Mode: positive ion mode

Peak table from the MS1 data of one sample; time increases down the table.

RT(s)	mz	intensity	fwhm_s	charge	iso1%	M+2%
787	595.289	8.1e0	3	-	-	-
788	100.010	1.8e1	8	-	-	-
788	659.359	1.9e1	4	-	-	-
788	417.226	7.1e0	3	-	-	-
788	168.003	5.1e0	5	-	-	-
788	928.238	4.1e0	4	-	-	-
788	113.510	4.1e0	5	-	-	-
789	113.013	2.2e1	5	-	-	-
789	117.961	1.1e1	10	-	-	-
789	141.000	3.4e1	8	-	-	-
789	141.955	1.9e1	5	-	-	-
790	223.990	2.2e1	10	-	-	-
790	115.965	2.1e1	6	-	-	-
791	158.966	3.3e1	8	-	-	-
791	128.956	1.4e1	4	-	-	-
791	101.010	1.0e1	24	-	-	-
791	108.961	5.1e0	4	-	-	-
791	186.979	3.4e1	3	-	-	-
792	165.987	1.4e1	3	-	-	-
792	102.125	6.1e0	10	-	-	-
793	890.559	7.1e0	5	-	-	-
793	158.002	9.6e0	4	-	-	-
793	274.864	8.1e0	4	-	-	-
794	142.987	1.7e1	4	-	-	-
794	711.483	1.4e1	5	-	-	-
794	110.520	8.1e0	3	-	-	-
794	140.994	3.8e1	5	-	-	-
795	141.965	4.4e1	7	-	-	-
795	158.969	3.5e1	4	-	-	-
795	100.015	2.0e1	9	-	-	-
795	138.972	1.0e1	5	-	-	-
795	354.931	7.1e0	3	-	-	-
796	113.016	3.3e1	40	-	-	-
796	156.997	1.8e1	5	-	-	-
796	244.886	6.1e0	6	-	-	-
797	144.988	1.4e1	5	-	-	-
797	182.189	4.1e0	3	-	-	-
797	145.962	1.7e1	3	-	-	-
798	186.978	3.8e1	5	-	-	-
798	113.966	2.5e1	11	-	-	-
798	312.258	1.7e1	7	-	-	-
798	142.987	1.4e1	4	-	-	-
799	465.268	3.2e1	4	-	-	-
799	284.916	1.8e1	3	-	-	-
800	111.558	4.1e0	4	-	-	-
800	137.970	8.1e0	5	-	-	-
800	340.366	6.1e0	4	-	-	-
801	112.518	3.4e1	24	-	-	-
801	109.021	4.1e0	5	-	-	-
801	537.202	8.1e0	6	-	-	-
801	102.130	7.1e0	5	-	-	-
802	182.964	4.0e1	4	-	-	-
802	145.958	2.9e1	14	-	-	-
802	165.983	1.5e1	3	-	-	-
802	491.292	7.1e0	2	-	-	-
803	140.997	4.0e1	11	-	-	-
803	243.886	3.8e1	9	-	-	-
803	483.273	2.0e1	6	-	-	-
803	100.012	1.9e1	8	-	-	-
803	245.887	1.5e1	6	-	-	-
803	639.142	8.1e0	3	-	-	-
803	111.523	4.7e1	3	-	-	-
803	113.970	2.7e1	4	-	-	-
803	539.183	2.0e1	6	-	-	-
804	165.987	1.7e1	10	-	-	-
804	417.241	1.1e1	4	-	-	-
804	113.116	5.1e0	5	-	-	-
804	102.511	4.1e0	3	-	-	-
804	241.886	2.7e1	13	-	-	-
805	143.960	4.6e1	6	-	-	-
805	101.006	6.1e0	4	-	-	-
805	447.246	1.9e1	3	-	-	-
805	256.913	1.3e1	5	-	-	-
806	286.910	7.1e0	2	-	-	-
806	188.990	5.1e0	5	-	-	-
806	102.505	6.1e0	4	-	-	-
807	182.967	3.6e1	4	-	-	-
807	447.255	1.6e1	6	-	-	-
807	117.961	1.3e1	8	-	-	-
807	101.963	9.1e0	3	-	-	-
807	130.971	8.1e0	4	-	-	-
808	137.963	1.1e1	12	-	-	-
808	111.978	9.1e0	5	-	-	-
808	505.250	1.3e1	5	-	-	-
808	101.012	1.3e1	7	-	-	-
808	246.894	5.1e0	3	-	-	-
809	113.966	1.6e1	4	-	-	-
809	443.326	7.1e0	6	-	-	-
809	158.963	3.4e1	21	-	-	-
809	100.010	1.4e1	3	-	-	-
809	102.129	9.1e0	4	-	-	-
810	290.604	5.1e0	4	-	-	-
811	505.257	1.2e1	5	-	-	-
812	182.967	3.2e1	5	-	-	-
812	464.713	5.1e0	5	-	-	-
812	140.993	3.7e1	4	-	-	-
812	101.071	1.9e1	8	-	-	-
812	100.013	1.6e1	6	-	-	-
813	113.963	2.0e1	7	-	-	-
813	138.974	9.2e0	4	-	-	-
